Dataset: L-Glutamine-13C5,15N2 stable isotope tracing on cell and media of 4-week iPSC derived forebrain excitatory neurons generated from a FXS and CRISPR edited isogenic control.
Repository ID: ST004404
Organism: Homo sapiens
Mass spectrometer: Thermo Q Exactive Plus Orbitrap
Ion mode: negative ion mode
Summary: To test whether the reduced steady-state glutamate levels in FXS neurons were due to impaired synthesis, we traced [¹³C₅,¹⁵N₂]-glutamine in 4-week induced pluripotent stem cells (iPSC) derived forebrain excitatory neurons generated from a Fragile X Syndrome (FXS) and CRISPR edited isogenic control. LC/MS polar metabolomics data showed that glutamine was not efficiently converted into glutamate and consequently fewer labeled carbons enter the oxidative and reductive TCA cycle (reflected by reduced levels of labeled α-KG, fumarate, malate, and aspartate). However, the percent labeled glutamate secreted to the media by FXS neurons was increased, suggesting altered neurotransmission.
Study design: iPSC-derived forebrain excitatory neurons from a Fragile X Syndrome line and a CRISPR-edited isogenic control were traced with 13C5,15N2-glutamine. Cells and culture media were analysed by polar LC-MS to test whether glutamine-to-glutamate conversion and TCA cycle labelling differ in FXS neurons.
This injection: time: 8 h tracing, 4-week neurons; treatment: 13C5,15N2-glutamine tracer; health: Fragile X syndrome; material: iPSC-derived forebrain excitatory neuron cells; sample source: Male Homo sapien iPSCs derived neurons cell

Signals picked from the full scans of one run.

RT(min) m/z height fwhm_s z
15.34 215.009 9.6e4 6 -
15.34 102.026 8.5e4 17 -
15.34 103.034 8.3e4 27 -
15.37 119.035 1.8e5 30 -
15.37 108.032 1.4e5 32 -
15.37 123.066 1.3e5 23 -
15.37 149.082 1.3e5 36 -
15.37 119.043 1.2e5 32 -
15.37 254.105 1.2e5 20 -
15.37 149.071 1.1e5 27 -
15.37 134.054 1.1e5 23 -
15.37 131.043 1.1e5 12 -
15.37 192.088 1.0e5 12 -
15.37 162.041 9.4e4 12 -
15.37 96.019 9.3e4 12 -
15.37 195.067 9.1e4 13 -
15.37 206.057 8.6e4 6 -
15.37 222.915 7.4e4 7 -
15.37 82.945 7.1e4 10 -
15.37 225.078 6.7e4 4 -
15.37 234.063 6.6e4 4 -
15.37 414.846 6.4e4 4 -
15.37 301.106 6.4e4 4 -
15.37 242.080 6.2e4 4 -
15.37 235.074 6.2e4 9 -
15.37 199.098 6.1e4 10 -
15.39 76.003 3.1e5 12 -
15.39 182.046 1.8e5 36 -
15.39 240.871 1.6e5 195 -
15.39 188.082 1.3e5 33 -
15.39 132.030 1.2e5 10 -
15.39 163.069 1.1e5 10 -
15.39 152.082 1.1e5 20 -
15.39 139.061 1.1e5 33 -
15.39 99.055 9.5e4 27 -
15.39 129.045 8.4e4 7 -
15.39 247.084 8.0e4 13 -
15.39 85.039 7.9e4 7 -
15.39 102.018 7.8e4 13 -
15.39 156.031 7.4e4 6 -
15.39 228.052 7.4e4 4 -
15.39 224.058 6.9e4 4 -
15.39 246.063 6.8e4 4 -
15.39 283.131 6.5e4 4 -
15.39 236.079 6.3e4 10 -
15.39 117.074 6.0e4 14 -
15.39 264.110 6.0e4 4 -
15.39 241.121 5.5e4 7 -
15.41 143.045 9.5e4 52 -
15.41 392.864 6.1e4 70 -
15.44 406.903 1.4e5 208 -
15.44 133.013 8.8e4 10 -
15.44 191.019 7.3e4 25 -
15.44 132.983 7.2e4 9 -
15.46 134.046 5.0e5 13 -
15.46 156.942 1.1e5 68 -
15.46 158.126 9.5e4 36 -
15.46 187.081 8.6e4 10 -
15.46 156.066 7.6e4 10 -
15.46 106.043 7.4e4 6 -
15.46 238.085 6.7e4 7 -
15.46 248.115 6.6e4 4 -
15.46 166.025 6.6e4 9 -
15.46 87.039 6.4e4 10 -
15.46 234.063 6.1e4 4 -
15.46 152.071 6.1e4 9 -
15.46 250.094 6.0e4 4 -
15.46 172.976 5.9e4 10 -
15.46 204.913 5.5e4 7 -
15.49 109.076 6.3e4 7 -
15.51 176.071 1.0e5 52 -
15.51 144.066 8.1e4 12 -
15.51 310.106 5.6e4 9 -
15.56 194.939 6.2e4 6 -
15.58 188.065 8.6e4 9 -
15.58 196.935 6.7e4 7 -
15.59 261.111 5.5e4 6 -
15.61 117.020 5.0e5 7 -
15.61 143.035 2.2e5 16 -
15.61 220.084 1.9e5 6 -
15.61 246.100 1.8e5 7 -
15.61 119.035 1.7e5 7 -
15.61 145.040 1.7e5 6 -
15.61 239.105 1.6e5 7 -
15.61 231.088 1.5e5 4 -
15.61 259.095 1.5e5 7 -
15.61 223.073 1.5e5 7 -
15.61 92.013 1.2e5 14 -
15.61 149.082 1.2e5 12 -
15.61 131.043 1.2e5 13 -
15.61 216.052 1.2e5 10 -
15.61 201.041 1.1e5 6 -
15.61 141.019 1.1e5 9 -
15.61 158.054 1.1e5 46 -
15.61 204.077 1.1e5 12 -
15.61 197.057 1.1e5 14 -
15.61 227.105 1.0e5 11 -
15.61 234.872 1.0e5 188 -
15.61 186.041 9.9e4 12 -
15.61 209.068 9.8e4 12 -
15.61 134.054 9.4e4 16 -
15.61 233.068 9.2e4 9 -
15.61 222.078 9.0e4 6 -
15.61 252.089 8.9e4 6 -
15.61 170.071 8.8e4 10 -
15.61 226.109 8.6e4 6 -
15.61 171.030 8.3e4 27 -
15.61 249.089 8.2e4 4 -
15.61 202.062 8.0e4 10 -
15.61 122.043 7.8e4 7 -
15.61 226.085 7.6e4 4 -
15.61 110.071 7.5e4 7 -
15.61 196.072 7.4e4 9 -
15.61 243.089 7.3e4 4 -
15.61 208.072 7.1e4 6 -
15.61 251.069 7.1e4 4 -
15.61 161.035 6.9e4 6 -
15.61 204.052 6.8e4 13 -
15.61 224.058 6.8e4 4 1
15.61 179.093 6.8e4 12 -
15.61 250.085 6.2e4 6 -
15.61 245.116 6.0e4 4 -
15.61 287.090 6.0e4 4 -
15.61 236.079 5.9e4 4 -
15.61 254.080 5.8e4 6 -
15.61 214.109 5.7e4 6 -
15.61 232.120 5.6e4 4 -
15.63 99.055 6.9e4 20 -
15.65 93.000 7.7e4 29 -
15.65 172.969 7.6e4 26 -
15.68 87.039 6.2e4 9 -
15.70 82.945 9.2e4 17 -
15.70 126.066 7.6e4 16 -
15.70 196.935 6.9e4 6 -
15.70 102.018 6.3e4 7 -
15.70 138.055 5.7e4 9 -
15.73 117.020 2.7e5 6 -
15.73 139.061 8.1e4 22 -
15.73 314.886 7.6e4 81 -
15.73 127.039 6.8e4 7 -
15.73 169.061 6.8e4 12 -
15.73 96.019 6.7e4 6 -
15.75 143.035 1.2e5 6 -
15.80 240.100 7.0e4 4 -
15.80 354.879 6.5e4 32 -
15.80 196.903 5.6e4 6 -
15.82 146.024 1.3e5 190 -
15.82 209.067 9.4e4 30 -
15.82 254.919 8.6e4 51 -
15.85 131.043 8.1e4 13 -
15.85 118.050 7.8e4 19 -
15.87 119.035 1.1e5 19 -
15.87 162.041 7.6e4 14 -
15.87 102.026 7.5e4 20 -
15.87 96.019 6.2e4 9 -
15.90 143.035 1.7e5 9 -
15.90 207.052 9.0e4 14 -
15.90 162.055 7.8e4 27 -
15.90 127.039 7.4e4 9 -
15.90 253.121 7.1e4 4 -
15.90 166.957 6.8e4 17 -
15.90 278.116 6.7e4 4 -
15.90 90.026 6.7e4 14 -
15.90 103.034 6.6e4 9 -
15.90 226.109 6.2e4 14 -
15.90 165.030 6.1e4 9 -
15.92 246.930 1.8e5 67 -
15.92 96.959 8.2e4 20 -
15.92 159.102 7.3e4 7 -
15.92 196.935 6.5e4 7 -
15.94 262.908 9.3e4 40 -
15.94 376.861 5.7e4 42 -
15.97 106.036 9.5e4 36 -
15.97 208.072 8.8e4 6 -
15.97 162.041 8.1e4 7 -
15.97 170.072 7.4e4 9 -
15.97 117.074 6.7e4 16 -
15.97 145.086 6.1e4 6 -
15.97 151.075 5.7e4 7 -
15.99 117.020 3.2e5 13 -
15.99 143.035 1.3e5 12 -
15.99 238.870 1.1e5 194 -
15.99 149.082 1.0e5 38 -
15.99 186.041 1.0e5 6 -
15.99 176.065 9.8e4 26 -
15.99 197.057 9.3e4 33 -
15.99 119.043 9.2e4 17 -
15.99 107.060 8.0e4 40 -
15.99 156.066 8.0e4 23 -
15.99 195.067 7.6e4 7 -
15.99 163.069 7.5e4 42 -
15.99 192.088 6.9e4 6 -
15.99 202.062 6.8e4 20 -
15.99 147.019 6.7e4 10 -
15.99 187.081 6.6e4 17 -
15.99 151.039 6.5e4 14 -
15.99 250.085 6.1e4 4 -
16.02 204.077 8.9e4 23 -
16.02 134.054 8.6e4 10 -
16.02 211.062 7.5e4 12 -
16.02 102.018 7.2e4 7 -
16.02 154.025 6.6e4 27 -
16.02 93.027 6.3e4 6 -
16.04 204.913 7.2e4 9 -
16.04 122.054 7.1e4 7 -
16.04 127.075 6.0e4 7 -
16.06 131.070 7.8e4 19 -
16.06 188.065 6.5e4 10 -
16.09 158.126 8.5e4 13 -
16.09 223.083 6.7e4 12 -
16.11 140.977 7.7e4 9 -
16.11 196.072 6.5e4 10 -
16.11 96.019 5.8e4 7 -
16.11 115.058 5.6e4 7 -
16.11 261.111 5.4e4 4 -
16.14 181.051 1.0e5 20 -
16.14 127.039 7.0e4 19 -
16.14 148.014 6.7e4 7 -
16.14 117.074 6.3e4 7 -
16.16 192.088 7.4e4 9 -
16.16 197.046 6.6e4 7 -
16.16 172.969 6.0e4 6 -
16.18 102.018 8.7e4 6 -
16.18 165.030 8.0e4 9 -
16.18 103.034 7.8e4 10 -
16.18 161.035 7.1e4 12 -
16.18 247.084 6.1e4 6 -
16.18 234.063 5.6e4 7 -
16.21 102.026 1.1e5 20 -
16.21 215.009 9.5e4 52 -
16.21 85.039 9.5e4 22 -
16.21 131.043 8.3e4 12 -
16.21 118.050 7.9e4 20 -
16.21 106.043 7.5e4 13 -
16.21 191.019 6.6e4 6 -
16.21 151.070 6.5e4 16 -
16.21 138.055 6.4e4 12 -
16.21 126.066 5.8e4 7 -
16.21 110.071 5.7e4 7 -
16.23 119.035 1.3e5 16 -
16.23 140.034 1.0e5 91 -
16.23 131.070 8.3e4 9 -
16.23 134.054 6.9e4 7 -
16.23 240.100 6.1e4 4 -
16.26 156.066 8.2e4 9 -
16.26 204.913 8.0e4 13 -
16.26 151.075 7.6e4 6 -
16.26 141.091 6.1e4 6 -
16.28 158.081 1.0e5 56 -
16.28 93.000 1.0e5 25 -
16.28 178.933 9.9e4 59 -
16.28 164.115 7.0e4 6 -
16.31 195.905 4.4e5 36 -
16.31 117.020 2.8e5 6 -
16.31 192.911 1.5e5 25 -
16.33 244.906 1.4e5 38 -
16.33 286.923 1.3e5 42 1
16.33 196.903 1.2e5 27 -
16.33 352.894 9.0e4 38 -
16.33 273.883 6.4e4 14 -
16.35 272.883 3.1e5 26 -
16.35 250.094 5.9e4 4 -
16.38 117.020 5.1e5 6 -
16.38 232.084 3.0e5 4 -
16.38 230.068 2.1e5 9 -
16.38 239.068 1.7e5 3 -
16.38 234.099 1.4e5 4 -
16.38 73.016 1.3e5 51 -
16.38 123.066 1.2e5 52 -
16.38 201.041 1.1e5 7 -
16.38 161.035 1.1e5 7 -
16.38 145.040 1.1e5 13 -
16.38 208.072 1.0e5 16 -
16.38 285.111 9.7e4 12 -
16.38 270.100 9.7e4 6 -
16.38 233.068 9.6e4 6 -
16.38 350.870 8.9e4 30 -
16.38 170.071 8.6e4 13 -
16.38 238.085 8.3e4 6 -
16.38 260.079 8.2e4 6 -
16.38 260.115 8.1e4 4 -
16.38 310.878 7.8e4 39 -
16.38 214.109 7.7e4 9 -
16.38 243.089 7.7e4 6 -
16.38 134.054 7.7e4 7 -
16.38 223.083 7.6e4 6 -
16.38 244.120 7.4e4 4 -
16.38 110.071 7.0e4 6 -
16.38 225.078 6.7e4 6 -
16.38 245.116 6.6e4 4 -
16.38 279.100 6.5e4 6 -
16.38 226.084 6.5e4 7 -
16.38 232.120 6.4e4 4 -
16.38 264.110 5.6e4 4 -
16.38 287.090 5.6e4 6 -
16.38 324.122 5.6e4 4 -
16.38 227.057 5.5e4 4 -
16.38 224.058 7.4e4 9 -
16.40 227.104 1.1e5 6 -
16.40 108.032 9.3e4 52 -
16.40 227.094 8.9e4 6 -
16.40 211.062 8.1e4 10 -
16.40 195.051 8.0e4 38 -
16.40 256.095 7.7e4 9 -
16.40 122.054 7.6e4 13 -
16.40 248.115 7.3e4 6 -
16.40 175.025 7.2e4 7 -
16.40 235.074 6.7e4 4 -
16.40 263.105 6.6e4 6 -
16.40 131.060 6.4e4 7 -
16.40 309.111 6.3e4 4 -
16.40 298.106 6.2e4 4 -
16.40 233.079 5.6e4 4 -
16.40 397.859 5.5e4 3 -
16.40 286.106 5.5e4 4 -
16.40 272.079 5.4e4 4 -
16.43 416.842 7.9e4 20 -
16.43 336.889 6.4e4 6 -
16.43 418.867 6.0e4 16 -
16.47 356.885 8.0e4 7 -
